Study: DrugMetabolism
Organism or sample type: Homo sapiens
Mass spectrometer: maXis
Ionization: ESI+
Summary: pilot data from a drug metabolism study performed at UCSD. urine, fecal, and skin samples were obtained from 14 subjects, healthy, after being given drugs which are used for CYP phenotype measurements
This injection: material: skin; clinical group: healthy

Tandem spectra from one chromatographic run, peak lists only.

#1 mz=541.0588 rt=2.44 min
• 271.032   999
• 283.153   522
• 156.010   288
• 479.248   219
• 272.033   160
• 181.048   125
• 281.135   122
• 284.154   74
• 271.112   46
• 273.041   38
• 341.196   37
• 268.164   32

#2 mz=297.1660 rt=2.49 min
• 297.166   999
• 295.157   84
• 135.077   82
• 295.193   82
• 221.153   79
• 209.112   78
• 295.109   59
• 179.112   57
• 181.041   57
• 123.040   53
• 202.074   51
• 263.158   51
• 230.066   50
• 248.072   50
• 279.092   50
• 173.045   48
• 280.133   48
• 127.072   47
• 281.086   47
• 285.068   47
• 215.131   45
• 261.105   45

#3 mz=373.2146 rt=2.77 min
• 211.169   999
• 144.076   408
• 89.055   373
• 175.146   354
• 135.114   310
• 193.157   305
• 177.111   212
• 210.116   207
• 232.128   203
• 268.102   189
• 133.096   158
• 133.082   149
• 188.099   147
• 166.091   137
• 221.135   128
• 219.071   123
• 212.174   121
• 163.113   112
• 194.166   107
• 120.083   105
• 175.097   102
• 225.107   95

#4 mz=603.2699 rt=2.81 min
• 415.164   999
• 416.168   269
• 245.070   116
• 263.079   108
• 227.057   57
• 417.170   50
• 433.174   30

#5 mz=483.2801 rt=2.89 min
• 89.055   999
• 133.083   678
• 481.277   649
• 210.116   568
• 177.110   507
• 144.076   453
• 166.090   411
• 188.105   391
• 481.235   319
• 221.137   242
• 480.261   222
• 155.097   215
• 199.123   184
• 134.085   173
• 283.174   132
• 480.755   121
• 169.045   115
• 427.271   115
• 181.039   110
• 415.256   108
• 463.257   108
• 239.154   101

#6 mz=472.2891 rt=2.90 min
• 133.083   999
• 177.111   902
• 89.054   653
• 469.274   487
• 124.078   310
• 111.071   249
• 146.092   240
• 155.101   228
• 221.140   215
• 199.124   207
• 80.049   156
• 263.127   148
• 470.272   148
• 470.216   141
• 131.069   137
• 309.176   122
• 193.089   120
• 134.082   112
• 102.067   107
• 219.134   103
• 439.181   103
• 262.113   93

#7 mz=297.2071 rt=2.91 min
• 279.138   999
• 133.062   540
• 107.044   533
• 261.184   433
• 177.091   383
• 211.075   363
• 199.075   270
• 280.143   218
• 295.195   196
• 131.047   194
• 237.090   189
• 262.189   178
• 295.156   172
• 175.107   163
• 159.078   144
• 191.105   144
• 132.052   139
• 225.088   137
• 281.170   124
• 253.133   118
• 297.211   118
• 193.122   115

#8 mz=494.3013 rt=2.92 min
• 133.084   999
• 301.095   726
• 89.056   687
• 177.112   678
• 303.031   615
• 233.076   604
• 221.138   577
• 281.136   544
• 283.158   500
• 199.125   443
• 283.086   422
• 155.099   396
• 102.066   381
• 151.039   369
• 267.052   268
• 184.071   247
• 123.039   226
• 146.092   226
• 281.177   226
• 491.275   214
• 284.097   211
• 459.136   202

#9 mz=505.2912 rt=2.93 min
• 295.049   999
• 313.059   512
• 89.057   294
• 133.083   287
• 166.090   254
• 233.078   232
• 295.155   199
• 267.054   178
• 459.142   161
• 291.117   148
• 317.066   146
• 285.062   129
• 177.111   125
• 210.107   116
• 314.067   112
• 295.186   106
• 188.106   96
• 293.136   93
• 293.170   91
• 232.140   83
• 402.124   83
• 149.059   81

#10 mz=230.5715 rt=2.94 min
• 105.030   999
• 197.012   419
• 215.021   261
• 179.000   260
• 150.059   212
• 149.057   185
• 207.053   182
• 163.026   174
• 160.991   159
• 225.067   114
• 106.034   93
• 181.038   65
• 198.013   62
• 212.103   41

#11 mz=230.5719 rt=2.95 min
• 105.030   999
• 197.012   368
• 215.022   314
• 179.000   264
• 149.059   209
• 160.989   209
• 163.027   189
• 150.066   151
• 207.052   120
• 181.037   98
• 212.098   79
• 106.033   73
• 145.013   73
• 198.013   71
• 216.028   71
• 165.992   53
• 177.062   52
• 125.092   49
• 172.115   45
• 202.005   43
• 193.158   42
• 225.054   42

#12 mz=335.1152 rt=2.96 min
• 230.070   999
• 105.027   42
• 149.059   40
• 231.072   35
• 267.054   34
• 249.040   30

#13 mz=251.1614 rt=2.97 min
• 251.162   999
• 109.060   23
• 158.061   20
• 189.085   19
• 108.086   18
• 121.062   16
• 145.100   16
• 143.080   16
• 177.160   16
• 164.149   15
• 178.145   15
• 192.067   15
• 198.025   15
• 160.056   14
• 242.146   14
• 169.121   14
• 81.061   13
• 178.083   13
• 235.129   13
• 177.036   13
• 209.155   13
• 211.058   13

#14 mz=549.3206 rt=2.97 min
• 337.105   999
• 338.105   253
• 233.079   180
• 89.057   86
• 166.089   54
• 337.191   45
• 547.302   37
• 337.167   36
• 188.102   35
• 339.110   35
• 144.071   34
• 336.185   34
• 133.085   30

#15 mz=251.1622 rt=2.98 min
• 251.162   999
• 105.035   69
• 147.113   63
• 208.170   52
• 151.097   50
• 233.139   50
• 151.053   45
• 189.102   45
• 214.139   45
• 89.057   44
• 98.999   44
• 121.026   42
• 169.124   42
• 224.127   42
• 232.136   42
• 234.151   42
• 143.084   41
• 175.112   39
• 215.071   38
• 221.092   38
• 233.113   38
• 201.041   36

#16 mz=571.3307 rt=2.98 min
• 365.140   999
• 184.071   654
• 569.321   643
• 89.056   638
• 177.108   616
• 232.130   389
• 133.083   378
• 210.112   367
• 285.078   331
• 569.280   298
• 144.080   292
• 188.098   265
• 361.157   235
• 571.338   232
• 243.153   224
• 221.138   204
• 166.087   193
• 143.103   185
• 568.292   171
• 568.335   171
• 315.083   168
• 365.227   163

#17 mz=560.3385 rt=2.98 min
• 351.179   999
• 351.207   980
• 133.084   947
• 89.057   815
• 337.105   721
• 177.112   646
• 124.078   452
• 349.158   434
• 335.181   424
• 134.088   372
• 263.127   349
• 221.138   335
• 347.150   325
• 558.307   325
• 349.192   292
• 233.077   287
• 219.127   278
• 395.730   278
• 352.180   273
• 243.154   240
• 163.109   231
• 168.107   231

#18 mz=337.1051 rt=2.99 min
• 337.106   999
• 335.184   635
• 319.190   25
• 155.105   22

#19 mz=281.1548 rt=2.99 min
• 107.046   999
• 187.112   809
• 133.063   751
• 147.078   385
• 108.049   236
• 161.095   193
• 145.065   136
• 262.152   121
• 263.128   94
• 264.149   89
• 134.065   88
• 163.110   83
• 279.146   74
• 112.075   70
• 127.073   69
• 135.079   62
• 137.093   62
• 171.112   58
• 173.088   58
• 265.147   58
• 247.087   57
• 153.089   54

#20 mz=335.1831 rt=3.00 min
• 335.183   999
• 333.165   72
• 107.044   22
• 176.069   18
• 153.089   17
• 256.082   16
• 185.091   15
• 167.097   15
• 166.084   14
• 193.125   14
• 125.093   13
• 157.010   13
• 199.103   13
• 317.206   13
• 167.069   13
• 231.078   13
• 269.078   13
• 123.041   12
• 147.079   12
• 282.086   12
• 232.105   12
• 175.134   11

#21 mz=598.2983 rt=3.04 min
• 184.072   999
• 598.298   801
• 307.169   198
• 595.343   126
• 283.169   102
• 308.174   93
• 596.344   87
• 349.179   82
• 187.112   52
• 337.097   50
• 284.171   47
• 107.044   46
• 325.179   41
• 409.190   37
• 350.191   36
• 373.178   35
• 133.050   34
• 361.166   33
• 280.153   31
• 379.182   31
• 131.048   30
• 416.242   30

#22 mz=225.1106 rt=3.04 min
• 225.112   999
• 121.024   284
• 207.134   252
• 127.073   204
• 105.032   168
• 127.107   162
• 147.115   152
• 171.080   136
• 209.952   129
• 85.026   120
• 184.062   116
• 158.066   113
• 189.098   113
• 192.089   110
• 177.090   107
• 152.040   103
• 165.052   97
• 165.095   97
• 180.139   97
• 151.113   94
• 161.097   94
• 180.041   94

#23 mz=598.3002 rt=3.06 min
• 184.072   999
• 598.298   934
• 595.345   315
• 596.344   224
• 307.166   171
• 185.074   156
• 281.152   85
• 595.280   77
• 308.166   69
• 361.179   67
• 346.257   65
• 373.199   58
• 351.213   57
• 305.170   51
• 283.159   49
• 209.117   48
• 353.157   44
• 175.108   43
• 346.219   43
• 263.126   41
• 316.123   40
• 338.196   40

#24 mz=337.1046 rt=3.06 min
• 337.104   999
• 335.181   204
• 141.091   28
• 153.086   24
• 333.147   19
• 335.131   18
• 321.144   15
• 166.047   15
• 165.091   14
• 228.143   14
• 204.095   13
• 279.159   13
• 209.052   13
• 234.103   13
• 320.186   13
• 123.041   12
• 219.096   12
• 306.153   12
• 220.120   11
• 317.187   11
• 86.090   10
• 137.059   10

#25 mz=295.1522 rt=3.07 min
• 295.153   999
• 293.173   149
• 109.097   69
• 237.118   65
• 183.100   62
• 215.025   55
• 153.089   44
• 167.107   43
• 139.108   41
• 95.045   39
• 133.097   39
• 209.109   39
• 237.152   37
• 254.041   36
• 135.083   36
• 217.148   36
• 277.185   36
• 196.107   35
• 261.154   35
• 257.131   34
• 170.148   33
• 215.153   32

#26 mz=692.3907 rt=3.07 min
• 692.389   999
• 351.216   309
• 689.915   279
• 133.083   223
• 379.208   221
• 347.176   213
• 221.134   210
• 177.109   205
• 383.209   195
• 681.408   195
• 265.168   185
• 379.180   175
• 89.060   162
• 435.235   157
• 381.219   155
• 449.254   147
• 143.106   145
• 171.083   145
• 419.259   140
• 123.078   137
• 193.122   134
• 393.190   134

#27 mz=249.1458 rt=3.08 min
• 249.145   999
• 236.117   103
• 181.076   61
• 199.024   61
• 165.128   58
• 99.070   54
• 202.123   53
• 142.061   51
• 163.065   51
• 208.102   51
• 195.093   49
• 231.133   47
• 131.050   46
• 149.096   42
• 153.088   42
• 215.029   42
• 123.036   39
• 183.086   39
• 87.040   37
• 205.111   37
• 167.110   35
• 107.082   32

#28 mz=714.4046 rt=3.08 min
• 714.404   999
• 712.432   185
• 365.194   184
• 369.228   177
• 711.388   177
• 351.219   170
• 81.030   142
• 367.214   122
• 383.205   121
• 133.082   115
• 711.261   115
• 453.233   112
• 349.202   110
• 376.723   107
• 712.368   107
• 303.087   100
• 407.212   100
• 283.175   94
• 89.055   93
• 351.184   89
• 435.133   87
• 144.076   80

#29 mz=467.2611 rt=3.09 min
• 467.258   999
• 465.245   841
• 464.257   181
• 309.168   79
• 146.094   75
• 325.109   73
• 465.178   72
• 173.131   68
• 237.145   68
• 248.131   66
• 407.203   64
• 174.066   62
• 251.086   62
• 349.169   61
• 351.217   61
• 351.171   60
• 99.040   57
• 121.104   57
• 449.260   55
• 89.058   54
• 257.108   54
• 439.179   54

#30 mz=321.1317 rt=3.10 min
• 321.131   999
• 319.160   152
• 133.048   72
• 319.109   72
• 183.120   62
• 265.094   58
• 235.146   55
• 303.163   53
• 123.043   49
• 226.069   46
• 109.099   45
• 229.068   45
• 166.074   44
• 216.103   44
• 287.126   44
• 106.073   43
• 127.074   41
• 207.109   41
• 135.120   40
• 205.115   40
• 163.071   39
• 203.091   36

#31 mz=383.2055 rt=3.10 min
• 383.205   999
• 381.187   748
• 123.039   436
• 167.067   254
• 265.142   193
• 209.124   179
• 267.116   124
• 229.074   119
• 366.228   112
• 142.055   110
• 135.077   105
• 168.076   101
• 381.273   101
• 155.106   92
• 323.158   90
• 380.197   87
• 249.144   85
• 349.204   74
• 365.195   74
• 201.101   72
• 211.130   70
• 324.672   70

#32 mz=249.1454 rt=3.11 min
• 249.145   999
• 177.003   41
• 229.082   35
• 204.077   35
• 227.112   27
• 85.059   26
• 121.109   25
• 196.096   25
• 107.085   25
• 107.045   24
• 165.043   23
• 171.118   23
• 165.078   22
• 215.101   22
• 247.082   22
• 123.041   21
• 211.022   20
• 231.105   20
• 99.073   19
• 205.196   19
• 125.129   18
• 165.129   18

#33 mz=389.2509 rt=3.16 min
• 389.252   999
• 337.119   88
• 373.196   82
• 293.178   74
• 387.177   67
• 369.131   64
• 183.141   54
• 251.137   45
• 311.125   42
• 370.259   40
• 219.150   39
• 234.117   39
• 301.104   38
• 83.050   37
• 353.226   37
• 99.043   36
• 189.084   36
• 233.109   35
• 263.121   35
• 310.118   35
• 346.247   34
• 387.139   34

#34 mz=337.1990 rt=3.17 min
• 337.199   999
• 335.186   138
• 254.073   19
• 318.176   17
• 335.128   16
• 107.040   15
• 316.087   15
• 320.247   15
• 125.999   13
• 129.035   13
• 161.088   13
• 239.127   13
• 139.104   12
• 267.111   12
• 286.080   12
• 307.105   12
• 243.110   12
• 93.053   11
• 198.088   11
• 253.159   11
• 280.159   11
• 318.143   11

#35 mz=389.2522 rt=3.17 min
• 389.253   999
• 387.232   67
• 182.095   60
• 333.169   57
• 184.073   50
• 183.062   49
• 143.104   48
• 217.159   48
• 351.216   45
• 154.119   44
• 315.201   42
• 335.252   42
• 139.110   41
• 191.064   38
• 167.106   37
• 327.117   36
• 311.187   35
• 387.209   34
• 193.120   33
• 267.077   33
• 371.251   33
• 121.070   32

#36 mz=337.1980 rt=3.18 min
• 337.198   999
• 335.184   261
• 125.057   19
• 253.121   18
• 169.131   17
• 266.152   17
• 178.986   16
• 233.139   16
• 235.074   16
• 235.132   16
• 301.184   16
• 140.077   15
• 163.111   15
• 137.020   15
• 207.090   15
• 150.060   14
• 191.151   14
• 143.101   14
• 292.164   14
• 294.119   14
• 302.141   14
• 211.133   13

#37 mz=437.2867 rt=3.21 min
• 437.285   999
• 435.239   579
• 419.272   44
• 319.152   36
• 417.232   27
• 307.161   27
• 159.101   26
• 435.130   26
• 221.162   25
• 422.275   24
• 183.113   23
• 137.096   22
• 265.140   22
• 377.225   22
• 213.091   21
• 333.676   21
• 422.253   21
• 219.104   21
• 272.155   21
• 323.217   21
• 95.036   20
• 105.032   20

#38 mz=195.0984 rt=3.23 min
• 195.098   999
• 135.041   118
• 139.095   66
• 159.116   55
• 167.097   54
• 172.075   52
• 179.105   52
• 105.031   50
• 138.054   50
• 151.116   50
• 153.052   50
• 185.098   49
• 117.936   45
• 177.133   42
• 151.093   40
• 136.041   38
• 177.102   36
• 184.073   35
• 89.064   28
• 135.112   28

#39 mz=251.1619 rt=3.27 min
• 251.161   999
• 99.076   60
• 123.077   56
• 217.176   53
• 123.114   45
• 119.049   43
• 146.042   42
• 223.169   42
• 194.084   40
• 125.056   39
• 159.112   37
• 150.083   36
• 233.147   36
• 238.097   36
• 95.083   34
• 206.155   34
• 192.104   33
• 122.096   31
• 149.125   29
• 179.143   29
• 201.043   29
• 235.171   28

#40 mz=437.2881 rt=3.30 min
• 437.288   999
• 435.241   809
• 321.165   77
• 377.229   64
• 435.184   61
• 251.157   54
• 213.104   39
• 245.135   38
• 418.192   35
• 259.135   35
• 119.106   33
• 159.110   32
• 281.140   31
• 266.065   30
• 401.216   28
• 319.118   28
• 123.076   26
• 335.185   25
• 97.035   24
• 127.111   24
• 421.203   24

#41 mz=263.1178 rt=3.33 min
• 261.110   999
• 263.118   276
• 139.034   76
• 232.085   67
• 194.061   61
• 190.060   59
• 173.108   56
• 208.065   56
• 221.082   52
• 133.099   50
• 241.082   49
• 124.081   46
• 171.080   46
• 247.124   46
• 224.098   44
• 139.072   43
• 170.990   43
• 123.038   41
• 147.034   41
• 157.050   37
• 219.076   35
• 227.092   35

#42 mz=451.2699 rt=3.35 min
• 451.266   999
• 335.182   329
• 449.251   300
• 393.221   122
• 433.259   48
• 209.080   45
• 251.125   33
• 349.199   33
• 333.160   32
• 377.198   31
• 293.175   30
• 448.240   29
• 251.161   28
• 448.283   28
• 317.175   26
• 141.048   25
• 309.171   24
• 375.200   24
• 123.039   24
• 193.130   23
• 263.162   23
• 347.194   23

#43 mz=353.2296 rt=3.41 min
• 353.233   999
• 351.215   344
• 209.115   109
• 234.119   73
• 335.208   65
• 183.096   53
• 241.113   51
• 225.113   46
• 289.179   44
• 301.211   42
• 169.047   41
• 185.115   40
• 175.115   35
• 247.104   35
• 181.117   34
• 191.064   34
• 205.088   34
• 292.162   34
• 322.076   34
• 157.092   32
• 264.138   32
• 268.128   32

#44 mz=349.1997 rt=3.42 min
• 349.198   999
• 347.149   307
• 173.113   55
• 155.106   49
• 347.182   48
• 277.222   47
• 205.119   37
• 293.213   36
• 233.113   31
• 315.187   31
• 121.100   31
• 133.058   31
• 157.099   31
• 258.104   29
• 139.104   26
• 213.148   23
• 156.113   22
• 183.104   22
• 291.153   22
• 307.188   22
• 175.070   21
• 165.125   20

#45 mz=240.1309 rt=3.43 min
• 163.074   999
• 105.030   215
• 117.088   123
• 164.077   87

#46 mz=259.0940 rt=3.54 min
• 259.094   999
• 242.241   7

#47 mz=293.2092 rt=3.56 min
• 293.213   999
• 277.215   250
• 149.098   198
• 195.062   175
• 291.095   161
• 247.176   157
• 119.077   154
• 165.085   154
• 275.201   150
• 177.167   144
• 171.117   140
• 223.131   140
• 151.113   137
• 217.158   137
• 275.159   130
• 93.066   123
• 95.077   120
• 194.766   116
• 190.129   113
• 248.018   113
• 227.202   110
• 147.119   106

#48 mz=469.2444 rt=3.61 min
• 469.240   999
• 467.266   257
• 467.238   222
• 261.107   118
• 466.243   112
• 233.081   94
• 466.282   82
• 254.115   71
• 265.141   71
• 319.119   62
• 431.223   60
• 125.092   59
• 449.287   57
• 225.108   56
• 171.104   55
• 311.179   54
• 225.204   52
• 297.147   52
• 163.105   50
• 290.171   49
• 453.300   49
• 155.098   47

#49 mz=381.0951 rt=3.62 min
• 381.096   999
• 233.076   504
• 379.214   210
• 379.242   201
• 379.160   178
• 217.164   159
• 234.087   118
• 175.068   94
• 345.244   88
• 210.129   84
• 241.070   84
• 111.077   81
• 181.120   79
• 235.168   79
• 127.122   77
• 164.054   77
• 191.107   77
• 86.093   75
• 180.105   75
• 265.191   75
• 282.144   75
• 83.048   73

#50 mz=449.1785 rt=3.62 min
• 449.179   999
• 447.240   184
• 429.247   170
• 133.063   80
• 447.275   68
• 333.102   64
• 241.143   57
• 351.211   54
• 245.138   48
• 227.127   44
• 171.100   38
• 193.119   34
• 203.126   30
• 189.115   28
• 191.103   26
• 259.161   26
• 259.146   25
• 265.147   25
• 431.257   23
• 429.203   22
• 209.155   22
• 430.255   21

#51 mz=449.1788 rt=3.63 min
• 449.179   999
• 447.271   99
• 447.237   91
• 429.247   84
• 333.096   65
• 133.063   37
• 351.213   37
• 241.147   34
• 259.158   29
• 193.121   28
• 227.124   22
• 333.202   22
• 249.146   21
• 189.109   20
• 251.123   19
• 430.266   19
• 351.144   17
• 231.125   16
• 165.089   14
• 245.140   14
• 447.320   14
• 295.149   13

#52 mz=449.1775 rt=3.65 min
• 449.179   999
• 149.057   342
• 149.022   252
• 447.239   194
• 447.261   181
• 193.084   100
• 351.216   70
• 89.055   65
• 341.099   53
• 150.057   49
• 193.122   47
• 205.122   46
• 281.100   43
• 447.318   43
• 143.104   39
• 429.254   38
• 333.095   34
• 259.156   32
• 209.147   32
• 301.138   32
• 237.079   31
• 298.127   31

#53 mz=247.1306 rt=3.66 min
• 247.131   999
• 192.146   112
• 85.061   77
• 106.084   74
• 84.953   71
• 149.097   71
• 133.100   68
• 212.144   68
• 172.078   66
• 175.109   66
• 171.106   63
• 179.074   63
• 105.025   60
• 105.036   60
• 215.020   60
• 199.996   55
• 203.094   52
• 235.127   52
• 225.045   49
• 202.134   47
• 220.097   44

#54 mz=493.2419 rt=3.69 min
• 493.241   999
• 491.262   349
• 491.296   261
• 491.223   118
• 249.104   93
• 490.289   87
• 267.055   60
• 490.334   60
• 99.078   55
• 167.103   55
• 187.153   54
• 211.098   54
• 85.064   48
• 234.086   47
• 309.161   45
• 362.177   44
• 149.058   43
• 328.215   43
• 377.205   43
• 248.129   42
• 327.189   41
• 109.056   39

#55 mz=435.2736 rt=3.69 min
• 435.270   999
• 433.254   214
• 399.240   32
• 319.182   30
• 245.141   27
• 433.166   26
• 123.040   24
• 227.122   23
• 361.196   22
• 267.166   22
• 125.093   21
• 401.234   21
• 415.263   20
• 191.104   20
• 345.204   20
• 419.248   19
• 306.144   18
• 257.188   17
• 125.058   17
• 320.147   17
• 359.195   17
• 416.238   17

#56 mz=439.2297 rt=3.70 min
• 439.232   999
• 437.279   175
• 436.276   163
• 294.118   101
• 437.214   82
• 312.132   62
• 403.284   56
• 264.161   51
• 423.238   51
• 437.173   49
• 183.099   48
• 437.357   42
• 423.133   40
• 127.071   38
• 253.143   38
• 107.080   38
• 209.157   37
• 149.055   35
• 153.087   35
• 290.126   35
• 320.188   35
• 406.111   35

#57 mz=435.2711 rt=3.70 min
• 435.272   999
• 433.255   278
• 227.134   41
• 415.253   30
• 389.219   27
• 183.095   26
• 319.157   17
• 245.139   17
• 335.181   17
• 405.711   17
• 99.076   17
• 317.194   16
• 418.261   16
• 361.256   16
• 314.228   15
• 331.198   15
• 267.136   14
• 111.078   14
• 307.152   14
• 311.139   14
• 387.100   14
• 399.269   14

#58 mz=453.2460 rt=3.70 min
• 453.243   999
• 451.267   921
• 451.224   405
• 227.129   266
• 450.257   205
• 351.209   203
• 153.090   176
• 105.034   161
• 282.207   137
• 249.146   117
• 450.184   117
• 167.109   112
• 179.104   112
• 309.166   110
• 215.177   107
• 430.184   107
• 205.086   103
• 335.182   100
• 395.198   100
• 451.136   95
• 197.161   90
• 232.030   90

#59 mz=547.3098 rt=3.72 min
• 337.104   999
• 545.339   971
• 529.299   667
• 227.130   566
• 359.208   541
• 511.293   455
• 387.199   366
• 401.219   344
• 355.216   341
• 387.238   338
• 373.222   271
• 213.111   246
• 261.110   237
• 177.122   234
• 369.226   224
• 309.168   221
• 369.195   215
• 411.276   209
• 374.222   206
• 338.109   203
• 338.140   200
• 341.197   184

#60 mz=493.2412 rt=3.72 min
• 493.239   999
• 491.300   110
• 491.262   90
• 490.285   36
• 490.252   31
• 490.351   30
• 298.165   27
• 249.149   24
• 133.087   23
• 249.109   23
• 165.091   20
• 135.080   19
• 477.284   19
• 193.121   17
• 215.078   16
• 233.085   16
• 262.143   16
• 417.229   16
• 441.260   16
• 175.064   15
• 233.154   15
• 381.198   15

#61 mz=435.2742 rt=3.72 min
• 435.271   999
• 433.255   272
• 433.216   84
• 249.143   29
• 245.132   28
• 183.101   27
• 227.131   27
• 278.133   25
• 417.278   21
• 189.111   19
• 246.140   18
• 353.706   17
• 209.112   17
• 399.266   17
• 415.229   16
• 268.144   16
• 161.092   16
• 378.318   15
• 319.221   15
• 353.070   14
• 399.237   14
• 129.051   14

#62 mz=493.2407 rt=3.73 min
• 493.241   999
• 491.285   156
• 477.326   74
• 490.249   52
• 475.271   45
• 490.285   44
• 319.158   38
• 139.073   34
• 382.230   33
• 455.349   33
• 249.108   32
• 430.270   30
• 172.125   29
• 473.286   29
• 273.156   29
• 490.597   28
• 109.095   27
• 275.157   26
• 333.194   25
• 188.106   24
• 297.146   23
• 363.115   23

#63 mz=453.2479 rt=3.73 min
• 453.245   999
• 451.267   473
• 451.229   152
• 437.283   59
• 423.197   49
• 95.046   46
• 227.126   45
• 125.095   42
• 279.198   41
• 436.256   38
• 195.099   37
• 350.108   36
• 450.262   36
• 451.349   32
• 175.148   31
• 164.148   31
• 450.291   31
• 123.054   30
• 228.118   30
• 315.055   30
• 163.075   29
• 350.176   29
